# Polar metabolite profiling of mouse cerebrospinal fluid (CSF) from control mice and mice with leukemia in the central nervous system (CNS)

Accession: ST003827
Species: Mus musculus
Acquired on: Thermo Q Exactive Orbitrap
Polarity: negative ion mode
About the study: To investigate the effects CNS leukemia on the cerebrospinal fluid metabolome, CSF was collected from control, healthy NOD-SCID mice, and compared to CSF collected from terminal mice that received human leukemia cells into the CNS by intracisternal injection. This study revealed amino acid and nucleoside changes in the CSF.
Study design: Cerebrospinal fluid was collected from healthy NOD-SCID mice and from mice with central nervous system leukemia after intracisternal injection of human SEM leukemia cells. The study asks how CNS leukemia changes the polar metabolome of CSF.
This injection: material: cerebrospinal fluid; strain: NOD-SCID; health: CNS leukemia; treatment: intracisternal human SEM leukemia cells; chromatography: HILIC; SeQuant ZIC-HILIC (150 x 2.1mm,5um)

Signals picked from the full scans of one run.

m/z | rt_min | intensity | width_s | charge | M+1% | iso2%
198.002 | 4.60 | 3.3e6 | 46 | - | - | -
228.996 | 4.60 | 2.6e6 | 9 | - | - | -
395.942 | 4.60 | 2.5e6 | 6 | - | - | -
259.963 | 4.60 | 2.4e6 | 6 | - | - | -
258.029 | 4.60 | 2.2e6 | 9 | - | - | -
395.054 | 4.60 | 1.8e6 | 3 | - | - | -
156.996 | 4.60 | 1.8e6 | 10 | - | - | -
156.959 | 4.60 | 1.7e6 | 10 | - | - | -
243.990 | 4.60 | 1.2e6 | 5 | - | - | -
395.175 | 4.62 | 4.9e6 | 14 | - | - | -
232.986 | 4.62 | 3.9e6 | 16 | - | - | -
395.996 | 4.62 | 2.9e6 | 11 | - | - | -
257.875 | 4.62 | 2.7e6 | 7 | - | - | -
241.974 | 4.62 | 2.6e6 | 4 | - | - | -
202.987 | 4.62 | 1.7e6 | 6 | - | - | -
154.996 | 4.65 | 3.7e6 | 6 | - | - | -
233.977 | 4.65 | 2.1e6 | 11 | - | - | -
395.023 | 4.65 | 1.5e6 | 10 | - | - | -
91.700 | 4.68 | 2.0e6 | 24 | - | - | -
416.948 | 4.68 | 1.7e6 | 10 | - | - | -
258.095 | 4.70 | 4.3e6 | 6 | - | - | -
278.999 | 4.70 | 1.9e6 | 8 | - | - | -
257.947 | 4.70 | 1.8e6 | 6 | - | - | -
261.592 | 4.72 | 1.4e6 | 108 | - | - | -
201.992 | 4.73 | 4.8e6 | 70 | - | - | -
174.002 | 4.73 | 4.2e6 | 16 | - | - | -
791.018 | 4.73 | 4.1e6 | 17 | - | - | -
123.986 | 4.73 | 3.6e6 | 11 | - | - | -
75.009 | 4.73 | 3.5e6 | 43 | - | - | -
178.987 | 4.73 | 2.4e6 | 17 | - | - | -
189.992 | 4.73 | 2.3e6 | 17 | - | - | -
147.030 | 4.73 | 2.1e6 | 6 | - | - | -
150.002 | 4.73 | 1.8e6 | 8 | - | - | -
259.970 | 4.76 | 3.3e6 | 44 | - | - | -
156.001 | 4.76 | 2.3e6 | 13 | - | - | -
94.981 | 4.76 | 2.3e6 | 10 | - | - | -
394.909 | 4.76 | 2.1e6 | 8 | - | - | -
306.962 | 4.76 | 1.9e6 | 5 | - | - | -
101.024 | 4.78 | 4.6e6 | 22 | - | - | -
394.750 | 4.78 | 4.4e6 | 5 | - | - | -
